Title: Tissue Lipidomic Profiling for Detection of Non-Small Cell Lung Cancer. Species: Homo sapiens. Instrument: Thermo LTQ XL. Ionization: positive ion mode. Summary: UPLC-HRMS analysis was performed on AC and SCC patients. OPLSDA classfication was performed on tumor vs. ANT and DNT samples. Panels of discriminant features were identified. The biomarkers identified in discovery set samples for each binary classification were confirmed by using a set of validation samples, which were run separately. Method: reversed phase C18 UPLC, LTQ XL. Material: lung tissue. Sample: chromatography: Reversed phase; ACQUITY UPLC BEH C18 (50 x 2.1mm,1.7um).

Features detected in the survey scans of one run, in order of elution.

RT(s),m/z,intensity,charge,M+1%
697,184.171,4.5e3,-,-
700,1335.860,9.8e3,1,63
700,775.633,8.2e3,-,-
700,770.629,4.8e3,-,-
700,812.694,4.6e3,1,34
700,759.578,4.2e3,-,-
701,712.597,3.9e4,1,28
701,790.545,9.1e3,-,-
701,864.670,8.6e3,-,-
701,795.596,6.3e3,-,-
701,772.603,5.6e3,1,30
701,828.690,4.3e3,-,-
703,1335.882,6.1e3,-,-
704,827.670,1.5e4,1,39
704,822.660,5.2e3,-,-
706,732.599,1.2e4,1,33
706,827.687,8.3e3,-,-
706,575.508,4.8e3,-,-
706,752.486,4.2e3,-,-
707,752.532,1.1e4,1,70
707,752.512,8.7e3,1,48
707,752.624,7.5e3,1,53
708,839.622,5.8e3,1,34
708,753.620,4.9e3,-,-
710,773.650,5.4e3,-,-
711,610.529,9.4e3,-,-
712,702.526,1.2e4,1,48
712,752.683,4.6e3,1,57
712,753.510,4.5e3,1,25
714,799.646,8.5e3,-,-
715,841.664,8.2e3,-,-
715,703.581,8.1e3,-,-
715,1480.136,7.5e3,1,87
715,839.676,5.2e3,-,-
715,610.590,4.9e3,1,53
715,611.571,4.9e3,1,38
716,1404.101,1.7e4,1,90
716,753.534,5.0e3,-,-
716,838.699,4.8e3,1,43
718,631.476,1.2e4,1,26
718,838.600,6.1e3,1,52
718,703.598,4.6e3,-,-
719,702.585,1.6e4,1,39
719,1492.108,6.9e3,1,77
719,636.536,6.1e3,1,52
719,1431.116,5.9e3,1,42
719,702.508,5.5e3,1,45
720,636.542,7.6e3,1,41
720,636.593,7.6e3,1,44
720,734.593,4.5e3,-,-
722,641.518,3.4e4,1,26
722,847.693,7.1e3,1,46
722,782.591,5.6e3,1,39
722,771.593,5.5e3,-,-
722,724.532,4.9e3,1,43
723,792.586,6.9e3,-,-
723,1430.104,6.8e3,-,-
723,847.712,5.1e3,1,53
723,787.626,4.9e3,-,-
724,782.575,8.8e3,1,44
724,657.490,7.2e3,1,32
726,813.641,9.5e3,-,-
726,804.611,9.1e3,1,52
726,762.623,5.1e3,-,-
727,804.595,1.9e4,1,49
727,636.548,6.9e3,-,-
727,874.672,6.4e3,-,-
727,774.649,5.6e3,-,-
729,874.691,4.5e3,1,59
730,328.288,1.4e4,-,-
730,280.165,1.1e4,-,-
730,758.575,1.1e4,-,-
730,168.125,9.4e3,-,-
730,184.171,6.5e3,-,-
730,822.604,4.4e3,1,50
731,642.552,4.1e4,1,21
731,184.075,2.5e4,-,-
731,212.151,7.0e3,-,-
731,125.108,6.8e3,-,-
731,754.598,4.2e3,-,-
733,244.193,1.3e4,-,-
733,796.643,6.4e3,-,-
733,238.097,5.1e3,-,-
733,104.071,4.3e3,-,-
734,174.162,4.3e4,1,5
734,250.959,4.3e4,-,-
734,810.640,5.0e3,-,-
735,141.115,1.7e4,-,-
735,130.160,1.5e4,-,-
735,228.198,1.5e4,-,-
735,225.151,1.2e4,-,-
735,151.098,1.0e4,-,-
735,172.135,8.4e3,-,-
735,186.045,8.0e3,-,-
735,242.178,7.8e3,-,-
735,104.107,6.9e3,-,-
735,146.082,5.1e3,-,-
735,118.123,4.5e3,-,-
735,652.555,4.4e3,1,40
735,187.128,4.3e3,-,-
737,311.017,5.5e4,1,4
737,338.345,4.6e4,-,-
737,660.563,3.9e4,1,29
737,1279.834,1.5e4,1,71
737,167.014,7.1e3,-,-
737,100.113,6.7e3,-,-
737,826.697,4.3e3,1,49
738,116.144,2.8e4,-,-
738,705.568,2.2e4,1,15
738,734.611,1.2e4,1,33
738,209.156,8.2e3,-,-
738,1132.779,8.1e3,1,61
738,274.277,7.6e3,-,-
738,251.146,5.8e3,-,-
738,265.011,5.8e3,-,-
738,678.547,5.8e3,1,35
738,406.331,4.6e3,-,-
738,280.267,4.4e3,-,-
739,824.660,3.1e4,1,37
739,227.167,1.9e4,1,5
739,223.151,7.3e3,-,-
739,267.985,6.4e3,-,-
739,790.644,6.0e3,-,-
739,675.680,5.5e3,1,41
739,686.576,5.1e3,1,44
739,735.593,4.7e3,1,21
741,195.125,1.5e4,-,-
742,825.675,6.6e3,1,82
742,747.641,6.3e3,1,44
743,780.597,1.4e4,1,39
743,1132.099,4.3e3,1,77
745,732.599,4.9e4,1,22
745,549.547,8.2e3,-,-
745,774.570,5.0e3,-,-
746,548.546,5.1e4,1,7
746,730.580,1.6e4,1,20
746,766.581,1.4e4,1,46
746,588.536,6.3e3,1,40
746,822.656,5.2e3,-,-
747,791.586,5.8e3,-,-
747,822.640,5.7e3,-,-
747,566.573,5.5e3,1,38
747,796.608,5.1e3,-,-
749,762.653,2.2e4,1,46
749,762.532,7.4e3,-,-
750,762.642,3.1e4,1,33
750,762.583,3.0e4,1,46
750,763.641,1.6e4,1,21
750,762.666,1.1e4,1,51
750,784.589,8.6e3,-,-
750,762.457,5.2e3,1,47
750,762.487,4.9e3,1,62
751,762.591,2.7e4,1,41
751,864.651,1.3e4,1,44
751,762.692,8.7e3,1,57
751,762.473,4.1e3,3,75
751,878.572,4.0e3,-,-
753,762.546,1.3e4,1,45
753,763.568,1.1e4,-,-
753,762.524,1.1e4,-,-
753,762.685,9.7e3,1,51
753,762.504,6.1e3,1,65
753,1490.173,4.4e3,1,101
754,761.611,4.6e3,-,-
754,190.780,4.1e3,-,-
756,763.660,8.5e3,1,32
756,190.655,7.0e3,-,-
756,193.866,5.7e3,-,-
756,765.635,5.1e3,-,-
756,197.258,4.6e3,-,-
756,759.615,4.4e3,-,-
756,763.539,4.4e3,-,-
756,785.592,4.2e3,-,-
758,764.569,4.2e3,1,58
759,787.580,4.3e3,-,-
762,788.585,5.8e4,1,51
762,788.662,5.6e4,1,29
762,788.672,3.1e4,1,53
762,788.553,2.1e4,1,33
762,592.570,1.9e4,1,26
762,788.540,1.5e4,1,45
762,791.649,1.3e4,-,-
762,789.700,1.1e4,1,29
762,797.611,1.1e4,-,-
762,788.500,7.9e3,3,81
762,283.757,7.4e3,-,-
762,789.743,6.9e3,-,-
763,618.586,2.1e4,1,28
763,763.565,8.4e3,-,-
764,812.656,2.9e4,-,-
764,759.674,1.5e4,1,53
764,810.599,1.5e4,-,-
764,811.757,1.1e4,-,-
764,763.558,7.2e3,-,-
764,197.262,7.2e3,-,-
764,784.522,7.0e3,-,-
764,812.599,6.9e3,-,-
764,817.051,6.4e3,-,-
764,763.523,6.3e3,1,34
764,815.999,6.1e3,1,66
